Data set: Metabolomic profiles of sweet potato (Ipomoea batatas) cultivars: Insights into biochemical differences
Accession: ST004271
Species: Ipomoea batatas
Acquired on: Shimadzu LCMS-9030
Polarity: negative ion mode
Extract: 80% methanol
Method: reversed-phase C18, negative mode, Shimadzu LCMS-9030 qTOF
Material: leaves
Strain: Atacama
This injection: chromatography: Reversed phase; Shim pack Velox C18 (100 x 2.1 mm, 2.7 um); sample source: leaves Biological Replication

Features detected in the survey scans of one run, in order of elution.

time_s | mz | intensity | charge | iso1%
30 | 162.839 | 2.0e3 | - | -
30 | 160.842 | 1.9e3 | - | -
30 | 219.846 | 1.5e3 | - | -
30 | 257.819 | 9.7e2 | - | -
30 | 226.966 | 2.1e3 | 1 | 22
30 | 275.907 | 1.8e3 | - | -
30 | 276.911 | 1.3e3 | - | -
30 | 408.934 | 1.1e3 | - | -
30 | 288.937 | 1.1e3 | - | -
30 | 304.909 | 1.7e3 | - | -
30 | 458.904 | 1.3e3 | - | -
30 | 418.890 | 2.5e3 | 1 | 43
30 | 389.887 | 2.4e3 | - | -
30 | 322.941 | 2.3e3 | - | -
30 | 454.927 | 2.2e3 | - | -
30 | 377.912 | 1.8e3 | - | -
30 | 455.929 | 1.2e3 | - | -
30 | 289.948 | 1.1e3 | - | -
30 | 323.943 | 1.0e3 | - | -
31 | 503.869 | 1.7e3 | - | -
31 | 402.917 | 1.6e3 | - | -
31 | 490.892 | 1.5e3 | - | -
31 | 458.871 | 1.4e3 | - | -
31 | 462.896 | 1.4e3 | - | -
31 | 391.886 | 1.2e3 | - | -
31 | 390.891 | 1.1e3 | - | -
31 | 460.871 | 1.0e3 | - | -
31 | 376.911 | 2.9e3 | - | -
31 | 378.908 | 2.6e3 | 1 | 28
31 | 263.931 | 2.0e3 | - | -
31 | 464.894 | 1.3e3 | - | -
31 | 392.912 | 1.2e3 | - | -
31 | 505.871 | 1.2e3 | - | -
31 | 572.870 | 1.2e3 | - | -
31 | 504.872 | 1.1e3 | - | -
31 | 234.935 | 1.1e3 | - | -
31 | 558.911 | 2.4e3 | - | -
31 | 646.895 | 1.6e3 | - | -
31 | 701.886 | 1.6e3 | - | -
31 | 359.946 | 3.7e3 | - | -
31 | 513.907 | 3.6e3 | - | -
31 | 759.876 | 2.4e3 | - | -
31 | 629.887 | 2.2e3 | - | -
31 | 702.885 | 2.2e3 | 1 | 68
31 | 902.849 | 1.9e3 | - | -
31 | 655.887 | 1.9e3 | - | -
31 | 789.870 | 1.8e3 | 1 | 67
31 | 730.880 | 1.8e3 | - | -
31 | 731.881 | 1.8e3 | - | -
31 | 630.887 | 1.8e3 | 1 | 52
31 | 645.894 | 1.7e3 | - | -
31 | 988.836 | 1.6e3 | - | -
31 | 930.844 | 1.6e3 | 1 | 79
31 | 614.901 | 1.6e3 | 1 | 63
31 | 732.880 | 1.6e3 | 1 | 63
31 | 901.850 | 1.5e3 | - | -
31 | 740.871 | 1.5e3 | - | -
31 | 743.873 | 1.4e3 | - | -
31 | 742.874 | 1.4e3 | - | -
31 | 647.895 | 1.2e3 | - | -
31 | 714.878 | 1.1e3 | - | -
31 | 990.834 | 1.0e3 | - | -
31 | 815.865 | 1.0e3 | 2 | 101
32 | 760.876 | 2.8e3 | 1 | 70
32 | 560.909 | 2.6e3 | 1 | 55
32 | 515.906 | 2.6e3 | - | -
32 | 656.885 | 2.5e3 | 1 | 63
32 | 516.901 | 2.4e3 | 1 | 52
32 | 654.886 | 2.3e3 | - | -
32 | 674.890 | 2.1e3 | 1 | 52
32 | 559.911 | 2.1e3 | - | -
32 | 786.866 | 2.0e3 | 1 | 78
32 | 874.854 | 2.0e3 | 1 | 77
32 | 903.850 | 1.9e3 | 1 | 78
32 | 872.852 | 1.8e3 | - | -
32 | 644.896 | 1.8e3 | - | -
32 | 729.881 | 1.5e3 | - | -
32 | 845.858 | 1.4e3 | 2 | 61
32 | 700.885 | 1.3e3 | - | -
32 | 744.872 | 1.3e3 | 2 | 66
32 | 417.893 | 1.2e3 | - | -
32 | 818.860 | 1.2e3 | - | -
32 | 859.860 | 1.2e3 | - | -
32 | 626.887 | 3.5e3 | 1 | 58
32 | 846.857 | 1.5e3 | - | -
32 | 380.927 | 2.1e3 | - | -
32 | 673.866 | 1.8e3 | - | -
32 | 496.907 | 1.7e3 | 1 | 43
32 | 495.910 | 1.6e3 | - | -
32 | 870.826 | 1.5e3 | 1 | 68
32 | 456.926 | 1.4e3 | - | -
32 | 643.871 | 1.2e3 | - | -
32 | 857.855 | 1.0e3 | - | -
32 | 624.869 | 3.0e3 | - | -
32 | 494.907 | 2.5e3 | - | -
32 | 644.869 | 2.5e3 | - | -
32 | 640.847 | 2.2e3 | - | -
32 | 625.871 | 2.0e3 | - | -
32 | 757.842 | 2.0e3 | - | -
32 | 674.866 | 1.6e3 | - | -
